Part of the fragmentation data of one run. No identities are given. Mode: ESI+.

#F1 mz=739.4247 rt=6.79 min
#mass/charge,RelativeIntensity
739.4250,1000
115.0751,22
607.3430,20
379.2190,19
383.2017,16
497.2668,13
718.4423,11
494.2690,9
611.3307,8

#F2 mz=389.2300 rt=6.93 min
#mass/charge,RelativeIntensity
389.2292,1000
361.8991,77
369.1248,70
251.7265,51
371.1231,48

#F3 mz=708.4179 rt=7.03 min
#mass/charge,RelativeIntensity
708.4192,1000
508.2796,152

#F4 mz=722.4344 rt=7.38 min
#mass/charge,RelativeIntensity
722.4349,1000
522.2915,88
720.4213,80
374.2993,67
355.2855,46
258.1320,33
223.1294,28
523.2936,20

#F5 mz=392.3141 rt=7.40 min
#mass/charge,RelativeIntensity
392.3130,1000
221.1737,336
195.1219,302
250.1776,244
236.1608,172
178.1210,148
374.3040,139
290.2105,132
222.1802,98
220.1662,90
164.1043,89
276.1940,82
150.0887,78
192.1352,78
278.2104,69
238.1797,60
264.1928,55
149.0238,54

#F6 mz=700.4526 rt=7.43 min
#mass/charge,RelativeIntensity
541.3273,1000
151.1116,442
542.3307,411
271.1682,154
163.0756,134
183.1378,116
133.1016,109
428.2434,73
131.0494,70
121.0665,67
331.1930,58
253.1574,50
218.1164,43
543.3326,41
272.1709,40
392.3131,40
152.1154,36
400.2455,34

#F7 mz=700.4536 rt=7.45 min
#mass/charge,RelativeIntensity
541.3275,1000
151.1118,612
542.3291,369
163.0743,279
183.1383,137
271.1698,135
133.1010,131
331.1941,92
428.2444,85
218.1175,76
121.0660,75
152.1165,68
131.0500,67
400.2464,57
543.3361,52
200.1083,44
187.1121,42
544.3314,39

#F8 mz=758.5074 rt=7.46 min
#mass/charge,RelativeIntensity
392.3127,1000
262.1775,806
393.3154,189
374.3073,168
151.1128,131
192.1367,102
263.1827,69
541.3307,65
164.1013,55
387.3030,42
133.0848,41

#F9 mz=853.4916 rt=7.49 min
#mass/charge,RelativeIntensity
853.4910,1000
392.3156,92
129.0879,34

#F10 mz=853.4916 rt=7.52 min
#mass/charge,RelativeIntensity
853.4921,1000
392.3157,34
611.3373,25

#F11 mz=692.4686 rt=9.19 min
#mass/charge,RelativeIntensity
692.4709,1000
201.1666,117
200.1640,94

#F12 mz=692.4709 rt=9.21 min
#mass/charge,RelativeIntensity
692.4702,1000
200.1650,80
386.2418,48

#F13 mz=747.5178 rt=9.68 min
#mass/charge,RelativeIntensity
216.1418,1000
217.1457,172
218.1377,143
747.5253,94
437.3558,38

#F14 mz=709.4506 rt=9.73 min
#mass/charge,RelativeIntensity
709.4507,1000
493.3115,563
519.3295,480
520.3341,230
494.3159,205
216.1409,154
707.4629,120
219.1441,119
706.5016,98
218.1382,92

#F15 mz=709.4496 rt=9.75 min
#mass/charge,RelativeIntensity
709.4503,1000
493.3134,495
519.3292,419
520.3323,270
216.1411,193
217.1428,158
494.3138,158
218.1403,129
359.2116,64
521.3373,62
219.1366,52
423.2495,42
519.4059,38
688.4723,32

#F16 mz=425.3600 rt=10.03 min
#mass/charge,RelativeIntensity
425.3598,1000
359.2135,105
341.1991,64
174.9887,58
145.0005,54
377.2210,44
184.9985,43
396.2319,42

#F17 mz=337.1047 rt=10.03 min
#mass/charge,RelativeIntensity
337.1051,1000
184.1679,210
321.3128,199
135.1167,172
149.1308,170
137.1324,168
254.2513,151
177.1614,145
226.2155,143
304.3102,134
167.1413,123
322.3170,123
303.3104,102
170.1501,98
121.1020,86
198.1950,85
268.2629,85

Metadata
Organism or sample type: Cyanobacteria
Instrument: maXis
Study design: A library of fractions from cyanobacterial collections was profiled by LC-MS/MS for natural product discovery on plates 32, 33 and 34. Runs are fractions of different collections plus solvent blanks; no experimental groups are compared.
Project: Cyanobacteria Plate 32 33 34
